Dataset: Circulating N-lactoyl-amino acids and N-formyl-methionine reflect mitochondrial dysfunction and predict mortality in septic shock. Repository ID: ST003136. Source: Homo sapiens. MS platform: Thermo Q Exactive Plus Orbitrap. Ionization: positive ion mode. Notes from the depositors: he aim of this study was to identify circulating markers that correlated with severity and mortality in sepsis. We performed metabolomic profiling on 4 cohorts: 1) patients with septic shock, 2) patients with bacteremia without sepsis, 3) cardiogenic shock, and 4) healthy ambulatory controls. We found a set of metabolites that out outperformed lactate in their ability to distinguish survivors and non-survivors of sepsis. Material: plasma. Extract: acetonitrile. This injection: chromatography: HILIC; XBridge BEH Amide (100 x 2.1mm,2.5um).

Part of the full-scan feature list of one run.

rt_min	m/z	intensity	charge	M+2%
5.23	224.095	1.1e5	-	-
5.23	179.043	1.0e5	-	-
5.23	261.011	9.3e4	-	-
5.23	187.108	8.9e4	-	-
5.23	203.071	8.8e4	-	-
5.23	258.119	7.9e4	-	-
5.23	358.064	6.8e4	-	-
5.23	223.081	5.3e4	-	-
5.23	225.207	4.8e4	-	-
5.25	343.064	1.1e6	-	-
5.25	146.093	9.8e5	-	-
5.25	240.062	7.8e5	-	-
5.25	132.077	7.6e5	-	-
5.25	366.116	6.3e5	-	-
5.25	307.026	3.0e5	-	-
5.25	202.069	2.9e5	-	-
5.25	190.107	2.7e5	-	-
5.25	283.140	2.5e5	-	-
5.25	197.053	2.1e5	-	-
5.25	321.082	1.8e5	-	-
5.25	254.100	1.5e5	-	-
5.25	189.124	1.4e5	-	-
5.25	288.087	1.1e5	-	-
5.25	271.092	1.0e5	-	-
5.25	208.118	9.6e4	-	-
5.25	289.072	8.9e4	-	-
5.25	313.046	8.8e4	-	-
5.25	330.098	8.2e4	-	-
5.25	136.037	7.1e4	-	-
5.25	189.179	5.5e4	-	-
5.27	246.091	1.1e6	-	-
5.27	413.142	7.4e5	-	-
5.27	350.154	3.7e5	-	-
5.27	191.103	2.6e5	-	-
5.27	147.113	2.5e5	-	-
5.27	75.055	2.4e5	-	-
5.27	202.082	2.1e5	-	-
5.27	81.045	2.1e5	-	-
5.27	112.051	1.9e5	-	-
5.27	265.105	1.2e5	-	-
5.27	136.062	6.5e4	-	-
5.27	89.071	4.8e4	-	-
5.29	308.141	9.0e5	-	-
5.29	205.118	5.2e5	-	-
5.29	334.140	2.9e5	-	-
5.29	110.071	1.7e5	-	-
5.29	249.085	1.4e5	-	-
5.29	514.154	1.4e5	-	-
5.29	97.040	6.5e4	-	-
5.29	82.053	4.0e4	-	-
5.29	109.076	3.5e4	-	-
5.31	114.092	1.0e6	1	-
5.31	245.161	1.0e6	1	-
5.31	233.063	9.6e5	-	-
5.31	267.109	8.9e5	-	-
5.31	191.018	7.0e5	-	-
5.31	388.074	5.0e5	-	-
5.31	147.076	3.9e5	-	-
5.31	208.100	3.7e5	-	-
5.31	156.077	3.6e5	-	-
5.31	102.055	3.6e5	-	-
5.31	432.064	3.2e5	-	-
5.31	245.150	2.6e5	-	-
5.31	200.014	2.2e5	-	-
5.31	267.120	2.0e5	-	-
5.31	125.071	1.5e5	-	-
5.31	213.123	1.2e5	-	-
5.31	194.102	1.2e5	-	-
5.31	227.102	1.2e5	-	-
5.31	255.145	1.1e5	-	-
5.31	242.073	9.4e4	-	-
5.31	227.139	9.3e4	-	-
5.31	176.092	5.8e4	-	-
5.31	182.092	5.5e4	-	-
5.31	192.102	5.4e4	-	-
5.31	226.155	4.6e4	-	-
5.31	195.088	3.9e4	-	-
5.31	101.035	3.6e4	-	-
5.31	138.066	3.6e4	-	-
5.33	277.090	1.0e6	-	-
5.33	194.118	5.6e5	1	-
5.33	346.222	5.1e5	1	-
5.33	88.076	4.4e5	-	-
5.33	215.139	4.4e5	1	-
5.33	170.092	2.1e5	-	-
5.33	184.058	1.2e5	-	-
5.33	175.144	7.9e4	-	-
5.33	76.076	6.8e4	-	-
5.33	172.097	5.8e4	-	-
5.33	173.129	5.6e4	-	-
5.33	130.159	4.3e4	-	-
5.33	225.145	3.8e4	-	-
5.35	396.043	1.1e6	-	-
5.35	143.082	1.1e6	1	-
5.35	245.107	5.9e5	-	-
5.35	160.097	5.8e5	-	-
5.35	531.182	4.9e5	-	-
5.35	344.207	4.6e5	1	-
5.35	318.095	4.2e5	-	-
5.35	93.065	3.6e5	-	-
